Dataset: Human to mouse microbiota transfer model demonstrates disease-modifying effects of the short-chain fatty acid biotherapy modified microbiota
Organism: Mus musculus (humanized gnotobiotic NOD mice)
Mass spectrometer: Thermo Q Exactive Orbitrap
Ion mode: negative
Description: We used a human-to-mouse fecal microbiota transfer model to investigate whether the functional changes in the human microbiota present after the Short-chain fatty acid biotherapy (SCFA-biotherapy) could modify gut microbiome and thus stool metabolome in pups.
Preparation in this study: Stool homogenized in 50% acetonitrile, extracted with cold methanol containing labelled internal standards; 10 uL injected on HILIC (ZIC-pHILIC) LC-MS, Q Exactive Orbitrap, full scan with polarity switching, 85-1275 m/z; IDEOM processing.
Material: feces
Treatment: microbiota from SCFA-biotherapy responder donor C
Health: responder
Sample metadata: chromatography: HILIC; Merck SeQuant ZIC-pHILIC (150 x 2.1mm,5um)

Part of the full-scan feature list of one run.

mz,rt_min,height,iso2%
205.035,8.09,5.4e5,-
403.122,8.09,4.3e5,-
118.981,8.09,3.7e5,-
285.134,8.09,3.5e5,-
314.087,8.09,3.0e5,-
267.135,8.10,6.6e5,-
282.252,8.10,4.5e5,-
377.134,8.10,3.9e5,-
184.109,8.12,2.6e6,-
375.155,8.12,6.9e5,-
117.019,8.12,3.9e5,-
317.033,8.12,3.4e5,-
129.019,8.12,3.0e5,-
297.563,8.12,2.7e5,-
210.088,8.13,1.9e6,-
222.124,8.13,1.1e6,-
111.020,8.13,8.8e5,-
237.124,8.13,7.1e5,-
245.012,8.13,7.1e5,-
226.108,8.13,4.5e5,-
303.087,8.13,3.2e5,-
314.124,8.13,3.1e5,-
237.099,8.15,1.7e6,-
675.388,8.15,1.4e6,-
217.119,8.15,9.8e5,-
174.066,8.15,5.2e5,-
302.034,8.15,3.8e5,-
351.156,8.15,3.5e5,-
175.025,8.16,1.6e6,-
273.097,8.16,1.5e6,-
217.091,8.16,1.1e6,-
349.139,8.16,6.9e5,-
311.104,8.16,5.8e5,-
154.981,8.16,4.6e5,-
306.097,8.16,4.2e5,-
250.083,8.16,3.9e5,-
232.047,8.16,2.7e5,-
207.051,8.16,2.6e5,-
259.130,8.16,2.6e5,-
242.066,8.18,2.5e6,-
227.067,8.18,1.6e6,-
139.003,8.18,1.1e6,-
260.076,8.18,9.2e5,-
258.062,8.18,8.7e5,-
337.140,8.18,5.6e5,-
211.097,8.18,5.2e5,-
333.110,8.18,3.8e5,-
246.044,8.18,3.7e5,-
430.182,8.18,3.0e5,-
301.036,8.18,3.0e5,-
283.094,8.18,2.8e5,-
279.135,8.18,2.5e5,-
231.087,8.19,9.8e5,-
157.069,8.19,6.6e5,-
359.097,8.19,4.9e5,-
302.124,8.19,3.9e5,-
344.133,8.19,3.2e5,-
108.045,8.19,2.9e5,-
265.093,8.21,1.3e6,-
439.171,8.21,1.0e6,-
205.017,8.21,7.2e5,-
476.223,8.21,3.9e5,-
247.061,8.21,3.5e5,-
162.023,8.21,3.2e5,-
346.094,8.21,2.5e5,-
162.056,8.22,9.5e5,-
152.071,8.22,5.5e5,-
257.114,8.22,4.7e5,-
321.145,8.22,4.4e5,-
278.115,8.22,3.6e5,-
211.028,8.24,1.5e6,-
334.138,8.24,4.2e5,-
145.014,8.25,2.1e6,-
258.961,8.25,5.7e5,-
287.125,8.25,4.0e5,-
364.103,8.25,3.5e5,-
258.044,8.27,8.0e5,-
215.103,8.27,4.4e5,-
185.009,8.27,2.8e5,-
333.134,8.28,1.7e6,-
260.959,8.28,6.2e5,-
333.156,8.28,3.3e5,-
397.113,8.28,3.1e5,-
278.034,8.28,2.9e5,-
318.167,8.28,2.6e5,-
399.081,8.30,1.1e6,-
276.109,8.30,9.3e5,-
271.094,8.30,7.5e5,-
350.184,8.30,7.1e5,-
288.080,8.30,6.8e5,-
158.046,8.30,6.8e5,-
267.018,8.30,5.8e5,-
163.007,8.30,5.4e5,-
397.162,8.30,4.6e5,-
109.029,8.30,3.7e5,-
248.114,8.30,3.4e5,-
236.023,8.30,3.4e5,-
313.140,8.30,3.4e5,-
152.035,8.30,3.1e5,-
136.040,8.30,2.9e5,-
309.110,8.30,2.8e5,-
168.030,8.31,4.4e5,-
296.133,8.31,4.4e5,-
282.062,8.31,4.2e5,-
126.067,8.33,5.3e5,-
226.018,8.33,3.0e5,-
160.061,8.34,1.2e6,-
233.012,8.34,1.2e6,-
121.029,8.34,3.6e5,-
127.003,8.34,2.9e5,-
284.145,8.34,2.6e5,-
295.130,8.36,2.6e6,-
315.155,8.36,7.1e5,-
219.106,8.36,5.2e5,-
517.134,8.36,4.9e5,-
157.075,8.36,4.8e5,-
300.072,8.36,4.5e5,-
323.054,8.36,4.5e5,-
234.077,8.36,4.4e5,-
257.078,8.36,3.2e5,-
423.173,8.36,3.2e5,-
230.066,8.37,1.1e6,-
379.176,8.37,7.8e5,-
271.130,8.37,7.0e5,-
350.071,8.37,6.5e5,-
247.028,8.37,6.1e5,-
323.123,8.37,3.9e5,-
284.126,8.37,3.0e5,-
599.151,8.37,2.6e5,-
576.313,8.37,2.5e5,-
378.178,8.39,4.5e5,-
315.108,8.39,4.1e5,-
265.144,8.39,4.0e5,-
243.107,8.39,4.0e5,-
201.088,8.39,2.8e5,-
155.071,8.40,6.2e5,-
186.041,8.40,4.9e5,-
579.134,8.40,4.0e5,-
350.124,8.40,3.8e5,-
169.014,8.40,3.1e5,-
111.045,8.40,2.8e5,-
739.496,8.40,2.8e5,-
103.040,8.42,6.3e5,-
219.077,8.42,2.7e5,-
331.150,8.42,2.6e5,-
167.046,8.44,5.9e5,-
258.144,8.44,5.9e5,-
398.136,8.44,3.9e5,-
269.045,8.44,3.5e5,-
376.103,8.44,3.3e5,-
273.134,8.44,3.2e5,-
181.098,8.44,3.2e5,-
277.119,8.44,3.1e5,-
112.040,8.44,2.9e5,-
183.030,8.45,1.2e6,-
289.064,8.45,5.8e5,-
185.082,8.45,3.9e5,-
233.024,8.45,3.5e5,-
399.583,8.45,2.8e5,-
383.127,8.47,2.6e6,-
216.051,8.47,1.9e6,-
399.101,8.47,8.7e5,-
519.135,8.47,4.4e5,-
476.221,8.47,3.0e5,-
195.033,8.47,2.9e5,-
183.041,8.47,2.9e5,-
542.152,8.47,2.8e5,-
267.098,8.47,2.7e5,-
567.134,8.48,1.6e6,-
160.033,8.48,4.4e5,-
253.083,8.48,3.9e5,-
304.104,8.48,3.8e5,-
563.149,8.48,3.3e5,-
376.152,8.48,3.2e5,-
209.093,8.48,3.1e5,-
385.112,8.50,9.7e5,-
136.991,8.50,9.5e5,-
367.150,8.50,4.1e5,-
451.220,8.50,4.1e5,-
399.059,8.50,3.5e5,-
190.072,8.51,1.4e6,-
183.077,8.51,3.9e5,-
285.146,8.51,2.7e5,-
182.046,8.53,2.3e6,-
191.061,8.53,1.8e6,-
283.064,8.53,1.7e6,-
220.028,8.53,9.7e5,-
332.121,8.53,4.6e5,-
291.072,8.53,4.4e5,-
287.126,8.53,4.2e5,-
303.109,8.53,4.0e5,-
220.073,8.53,3.8e5,-
343.082,8.53,3.1e5,-
358.114,8.53,2.7e5,-
192.066,8.54,1.7e6,-
260.086,8.54,5.3e5,-
339.120,8.54,3.8e5,-
210.041,8.54,3.3e5,-
319.129,8.54,3.1e5,-
327.071,8.54,3.0e5,-
